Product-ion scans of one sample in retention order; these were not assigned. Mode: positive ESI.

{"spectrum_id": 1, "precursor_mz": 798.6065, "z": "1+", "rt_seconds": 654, "mass": [184.071, 427.321, 696.511, 743.460, 798.607], "height": [1, 1, 1, 2, 100]}

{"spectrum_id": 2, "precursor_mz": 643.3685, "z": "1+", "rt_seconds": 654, "mass": [133.064, 150.065, 193.157, 204.111, 219.098, 220.101, 234.181, 264.116, 301.154, 307.279, 321.156, 348.276, 349.300, 350.272, 402.337, 407.225, 408.226, 419.333, 433.349, 434.323, 445.342, 475.360, 488.367, 489.374, 502.384, 588.300, 608.558, 643.368], "height": [1, 1, 2, 4, 3, 1, 1, 1, 1, 1, 1, 2, 1, 1, 2, 1, 3, 1, 3, 1, 1, 1, 1, 1, 2, 1, 1, 100]}

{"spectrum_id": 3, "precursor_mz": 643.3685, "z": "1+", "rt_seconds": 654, "mass": [60.046, 123.067, 133.062, 148.071, 150.065, 151.071, 165.107, 171.117, 178.081, 188.112, 192.064, 206.151, 209.139, 219.102, 222.112, 232.162, 246.090, 301.149, 306.277, 335.190, 362.178, 374.307, 390.293, 404.308, 407.224, 408.228, 409.219, 432.152, 484.376, 502.378, 503.381, 532.251, 587.300, 588.302, 589.304, 643.370], "height": [9, 6, 11, 12, 13, 10, 5, 9, 8, 9, 13, 9, 9, 11, 8, 7, 10, 13, 9, 10, 7, 6, 6, 13, 47, 5, 6, 15, 7, 5, 9, 8, 10, 12, 11, 100]}

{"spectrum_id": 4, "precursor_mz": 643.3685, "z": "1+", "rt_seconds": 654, "mass": [55.055, 81.018, 82.026, 105.069, 105.124, 106.028, 107.032, 134.060, 170.108, 219.100, 283.264, 403.151, 432.195], "height": [44, 15, 98, 100, 4, 10, 47, 38, 30, 22, 28, 42, 14]}

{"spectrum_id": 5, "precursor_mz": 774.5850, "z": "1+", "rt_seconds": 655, "mass": [241.196, 410.181, 593.450, 597.566, 607.504, 614.575, 615.575, 616.591, 633.487, 688.655, 717.446, 718.444, 741.570, 774.587], "height": [1, 1, 3, 1, 4, 4, 4, 2, 1, 1, 5, 5, 1, 100]}

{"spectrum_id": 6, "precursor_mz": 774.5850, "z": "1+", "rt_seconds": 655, "mass": [60.045, 146.982, 184.076, 400.340, 431.185, 519.322, 597.571, 614.570, 615.563, 690.471, 717.448, 718.468, 741.009, 756.537, 759.490, 759.551, 774.587], "height": [6, 7, 9, 2, 1, 3, 2, 5, 3, 2, 27, 1, 1, 1, 4, 6, 100]}

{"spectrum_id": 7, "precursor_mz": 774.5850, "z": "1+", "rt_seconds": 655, "mass": [67.053, 86.093, 96.016, 97.101, 131.082, 143.115, 146.982, 157.041, 161.130, 184.070, 250.248, 260.235, 282.317, 286.273, 313.270, 336.325, 346.300, 411.175, 453.234, 478.324, 499.372, 522.297, 548.539, 560.536, 571.475, 572.472, 592.497, 593.452, 593.507, 594.453, 717.445, 719.458, 746.525, 757.531, 774.585], "height": [7, 7, 6, 9, 2, 3, 15, 1, 5, 5, 1, 2, 1, 2, 2, 2, 3, 3, 2, 8, 4, 1, 4, 3, 4, 9, 1, 19, 1, 13, 3, 1, 4, 4, 100]}

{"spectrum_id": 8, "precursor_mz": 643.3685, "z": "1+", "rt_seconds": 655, "mass": [150.065, 219.099, 293.147, 306.276, 307.282, 321.265, 348.287, 349.294, 387.304, 391.297, 418.323, 433.371, 434.354, 462.352, 502.382, 503.390, 626.510, 643.368], "height": [3, 13, 7, 5, 5, 3, 5, 4, 3, 1, 4, 3, 5, 1, 4, 1, 1, 100]}

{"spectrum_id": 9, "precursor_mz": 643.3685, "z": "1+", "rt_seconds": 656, "mass": [81.018, 82.025, 122.057, 150.065, 151.069, 188.106, 219.098, 219.128, 278.211, 321.115, 376.279, 403.336, 404.324, 405.317, 407.221, 409.226, 422.213, 432.239, 459.249, 474.355, 502.381, 588.301, 643.370], "height": [16, 30, 40, 52, 57, 32, 100, 3, 41, 25, 27, 20, 13, 22, 47, 19, 21, 5, 7, 7, 46, 16, 86]}

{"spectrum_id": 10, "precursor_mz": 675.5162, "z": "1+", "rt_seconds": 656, "mass": [124.999, 184.072, 348.243, 642.519, 675.517], "height": [2, 25, 1, 1, 100]}

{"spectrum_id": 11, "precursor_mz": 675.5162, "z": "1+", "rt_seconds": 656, "mass": [86.096, 87.095, 184.072, 348.326, 407.329, 421.263, 576.518, 608.523, 610.444, 627.521, 627.597, 633.558, 657.518, 659.497, 675.516], "height": [5, 5, 25, 5, 6, 6, 2, 1, 2, 10, 1, 2, 2, 2, 100]}

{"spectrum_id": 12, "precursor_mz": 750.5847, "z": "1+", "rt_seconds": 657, "mass": [98.983, 125.000, 136.113, 152.076, 165.165, 184.072, 249.106, 291.284, 439.332, 571.523, 750.584], "height": [19, 18, 4, 13, 16, 100, 6, 8, 7, 12, 24]}

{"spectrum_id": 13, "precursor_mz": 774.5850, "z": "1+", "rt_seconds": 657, "mass": [86.096, 146.982, 258.216, 274.226, 593.452, 597.557, 614.570, 715.429, 717.447, 718.448, 774.583], "height": [41, 3, 9, 5, 13, 3, 19, 5, 13, 5, 100]}

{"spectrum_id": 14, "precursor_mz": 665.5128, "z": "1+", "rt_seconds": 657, "mass": [149.093, 267.210, 503.395, 607.477, 665.506], "height": [7, 11, 10, 3, 100]}

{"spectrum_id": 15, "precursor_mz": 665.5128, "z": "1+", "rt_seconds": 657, "mass": [149.075, 173.130, 289.181, 301.162, 337.269, 394.261, 524.380, 524.458, 597.413, 665.513], "height": [61, 15, 65, 45, 31, 55, 100, 3, 31, 98]}

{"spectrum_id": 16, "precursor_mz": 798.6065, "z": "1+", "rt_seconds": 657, "mass": [184.071, 354.174, 371.216, 520.281, 732.596, 743.463, 761.498, 780.592, 798.607], "height": [4, 2, 5, 1, 5, 6, 3, 2, 100]}

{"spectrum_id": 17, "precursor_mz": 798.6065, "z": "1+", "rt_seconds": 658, "mass": [86.094, 98.094, 111.117, 142.084, 146.980, 157.098, 247.092, 265.259, 339.288, 372.320, 383.194, 461.208, 461.283, 470.381, 472.270, 484.384, 502.329, 583.444, 607.405, 616.478, 617.453, 618.542, 619.464, 741.458, 743.461, 756.567, 767.569, 781.457, 783.518, 796.586, 798.602], "height": [2, 5, 4, 6, 5, 1, 3, 1, 2, 3, 2, 6, 2, 2, 2, 4, 1, 3, 4, 2, 2, 1, 9, 2, 2, 1, 2, 3, 1, 2, 100]}

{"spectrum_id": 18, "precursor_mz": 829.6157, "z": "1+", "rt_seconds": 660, "mass": [86.096, 104.104, 111.038, 184.074, 186.077, 285.222, 305.153, 625.501, 769.595, 770.601, 771.418, 772.438, 773.502, 783.458, 829.614], "height": [4, 7, 5, 42, 4, 3, 6, 2, 10, 5, 2, 2, 1, 1, 100]}

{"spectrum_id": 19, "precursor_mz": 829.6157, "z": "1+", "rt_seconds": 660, "mass": [60.081, 96.018, 165.088, 184.073, 185.039, 185.077, 337.237, 343.133, 365.314, 379.107, 402.332, 494.300, 522.298, 522.344, 631.585, 635.422, 646.472, 647.497, 649.523, 684.513, 704.505, 752.567, 769.595, 770.468, 770.600, 771.039, 771.604, 772.609, 773.531, 817.315, 829.621], "height": [4, 7, 4, 100, 10, 2, 3, 7, 3, 10, 9, 5, 12, 3, 3, 5, 5, 4, 6, 8, 3, 2, 95, 3, 72, 3, 19, 4, 3, 3, 18]}

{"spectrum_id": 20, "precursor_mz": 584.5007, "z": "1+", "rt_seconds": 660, "mass": [570.529, 584.500], "height": [3, 100]}

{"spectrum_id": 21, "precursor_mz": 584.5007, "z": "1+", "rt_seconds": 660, "mass": [178.120, 251.179, 274.214, 319.275, 405.320, 472.484, 584.500], "height": [69, 69, 10, 23, 40, 100, 63]}

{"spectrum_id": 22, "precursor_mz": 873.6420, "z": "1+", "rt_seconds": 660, "mass": [399.214, 806.604, 813.633, 814.605, 815.613, 873.645], "height": [6, 3, 6, 8, 10, 100]}

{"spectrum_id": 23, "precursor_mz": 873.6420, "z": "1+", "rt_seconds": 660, "mass": [133.099, 184.071, 185.075, 318.275, 335.179, 566.351, 691.502, 693.517, 776.507, 805.623, 806.592, 813.622, 814.628, 815.623, 817.623, 839.589, 873.641], "height": [10, 3, 4, 6, 11, 4, 4, 8, 3, 4, 5, 100, 35, 11, 4, 4, 41]}

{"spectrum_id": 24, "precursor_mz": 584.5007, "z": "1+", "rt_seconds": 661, "mass": [110.033, 134.101, 292.224, 318.276, 319.280, 320.250, 388.313, 541.442, 584.504], "height": [37, 3, 34, 3, 12, 20, 12, 23, 100]}

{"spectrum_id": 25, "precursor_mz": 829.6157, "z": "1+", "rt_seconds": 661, "mass": [152.056, 184.073, 184.202, 185.076, 519.322, 549.393, 769.596, 770.601, 770.769, 784.565, 829.615], "height": [7, 38, 1, 4, 4, 8, 20, 6, 3, 3, 100]}

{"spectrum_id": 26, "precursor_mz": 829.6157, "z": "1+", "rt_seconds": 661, "mass": [95.010, 104.108, 149.130, 184.072, 185.077, 200.100, 383.222, 403.339, 418.366, 450.341, 473.268, 647.501, 668.556, 769.595, 769.728, 770.598, 771.596, 773.607, 787.578, 829.618], "height": [5, 4, 3, 100, 13, 3, 8, 3, 2, 3, 2, 5, 3, 40, 6, 55, 12, 2, 3, 13]}

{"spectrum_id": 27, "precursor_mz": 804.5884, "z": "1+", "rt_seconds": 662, "mass": [81.071, 114.023, 125.000, 184.073, 337.215, 348.288, 480.258, 608.523, 624.527, 725.543, 804.596], "height": [1, 1, 1, 4, 1, 1, 1, 1, 1, 1, 100]}

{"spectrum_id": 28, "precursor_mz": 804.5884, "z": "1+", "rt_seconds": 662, "mass": [71.072, 81.069, 146.979, 184.072, 185.069, 186.041, 248.126, 251.052, 298.093, 376.315, 377.321, 445.379, 448.369, 464.327, 507.316, 522.348, 541.429, 624.536, 625.526, 643.541, 644.548, 725.570, 744.596, 745.595, 746.504, 787.588, 804.596], "height": [1, 2, 2, 7, 2, 1, 1, 2, 1, 6, 3, 1, 1, 2, 1, 2, 1, 1, 2, 1, 1, 2, 1, 1, 1, 1, 100]}

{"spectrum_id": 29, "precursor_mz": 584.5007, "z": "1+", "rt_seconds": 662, "mass": [131.086, 584.501], "height": [1, 100]}

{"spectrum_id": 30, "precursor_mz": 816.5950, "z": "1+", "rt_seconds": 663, "mass": [67.055, 95.087, 112.013, 125.002, 125.034, 146.981, 148.074, 148.109, 164.071, 181.099, 184.075, 185.041, 199.109, 299.126, 305.119, 404.349, 405.348, 419.241, 433.215, 474.322, 474.389, 478.270, 479.272, 480.297, 491.390, 492.292, 517.384, 583.398, 635.494, 636.438, 637.440, 654.543, 655.505, 695.511, 773.501, 816.597], "height": [11, 27, 42, 45, 2, 24, 14, 28, 7, 7, 4, 46, 20, 41, 7, 89, 25, 9, 19, 9, 4, 14, 22, 12, 5, 24, 4, 4, 6, 6, 12, 5, 24, 11, 9, 100]}

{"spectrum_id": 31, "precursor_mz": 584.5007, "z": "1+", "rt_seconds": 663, "mass": [584.500, 584.716], "height": [100, 1]}

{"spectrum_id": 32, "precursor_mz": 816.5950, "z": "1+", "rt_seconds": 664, "mass": [184.076, 311.199, 479.275, 533.333, 624.568, 636.569, 723.548, 816.595], "height": [6, 5, 1, 1, 3, 3, 1, 100]}

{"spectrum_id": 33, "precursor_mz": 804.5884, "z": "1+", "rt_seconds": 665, "mass": [86.094, 104.108, 113.021, 137.094, 146.978, 148.994, 150.055, 153.052, 157.047, 167.031, 184.073, 273.185, 302.086, 316.141, 348.287, 358.215, 376.316, 379.218, 432.343, 464.357, 470.308, 495.303, 510.334, 522.338, 523.194, 550.332, 562.512, 593.377, 697.482, 708.226, 730.500, 772.555, 804.595], "height": [3, 2, 3, 3, 2, 2, 2, 1, 3, 1, 19, 1, 1, 2, 1, 1, 1, 1, 2, 1, 1, 1, 1, 2, 1, 1, 1, 1, 2, 1, 2, 1, 100]}

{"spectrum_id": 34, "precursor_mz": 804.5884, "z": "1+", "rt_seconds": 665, "mass": [83.011, 91.054, 93.068, 95.011, 96.016, 113.020, 167.029, 176.993, 184.074, 185.041, 188.141, 298.098, 348.283, 349.293, 376.320, 377.042, 377.313, 418.326, 432.326, 446.362, 460.374, 480.787, 494.306, 508.295, 522.333, 523.329, 535.361, 580.335, 580.480, 584.505, 609.423, 623.504, 642.539, 644.544, 731.613, 804.598], "height": [11, 30, 25, 12, 38, 53, 24, 6, 100, 67, 20, 11, 39, 10, 43, 4, 17, 28, 5, 5, 15, 7, 8, 5, 17, 4, 7, 23, 8, 10, 8, 5, 26, 6, 10, 99]}

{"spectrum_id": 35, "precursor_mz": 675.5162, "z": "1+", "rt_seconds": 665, "mass": [184.072, 407.198, 641.524, 642.017, 675.518], "height": [13, 7, 2, 1, 100]}

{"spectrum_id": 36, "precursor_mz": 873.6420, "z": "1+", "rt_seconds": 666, "mass": [235.098, 619.372, 663.448, 806.621, 813.621, 814.626, 816.404, 828.589, 833.093, 873.639], "height": [1, 2, 1, 1, 8, 11, 1, 5, 2, 100]}

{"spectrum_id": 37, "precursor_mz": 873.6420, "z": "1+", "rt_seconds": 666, "mass": [113.096, 157.097, 170.095, 184.071, 417.244, 516.358, 557.398, 604.389, 665.482, 736.561, 748.577, 812.644, 813.620, 814.520, 814.627, 815.621, 816.594, 816.630, 817.556, 873.641], "height": [4, 6, 4, 6, 6, 6, 6, 3, 4, 3, 2, 3, 100, 3, 55, 13, 4, 8, 6, 39]}

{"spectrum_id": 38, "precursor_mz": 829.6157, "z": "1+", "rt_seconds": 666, "mass": [98.983, 112.048, 184.073, 606.402, 607.375, 691.574, 769.599, 770.515, 770.604, 772.062, 772.494, 772.602, 814.952, 829.615], "height": [3, 7, 18, 4, 1, 2, 28, 1, 3, 1, 1, 1, 1, 100]}

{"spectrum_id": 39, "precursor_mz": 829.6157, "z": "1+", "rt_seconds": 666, "mass": [57.070, 86.096, 104.107, 105.068, 110.105, 111.027, 111.042, 127.033, 159.076, 161.133, 184.072, 185.077, 304.144, 470.165, 480.278, 494.309, 516.296, 541.399, 622.437, 624.497, 648.489, 649.509, 769.593, 770.598, 771.600, 772.596, 773.601, 829.616], "height": [3, 4, 4, 5, 3, 6, 4, 4, 3, 4, 57, 3, 4, 5, 7, 4, 4, 3, 2, 3, 5, 5, 100, 52, 19, 3, 4, 27]}

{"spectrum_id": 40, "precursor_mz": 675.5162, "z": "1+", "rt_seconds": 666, "mass": [184.076, 338.220, 641.525, 675.514], "height": [24, 5, 2, 100]}

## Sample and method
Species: Tunicata
Mass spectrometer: 6545 Q-TOF LC/MS
Preparation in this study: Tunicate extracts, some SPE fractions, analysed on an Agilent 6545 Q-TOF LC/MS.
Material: tunicate
Method: Agilent 6545 Q-TOF LC/MS
Project: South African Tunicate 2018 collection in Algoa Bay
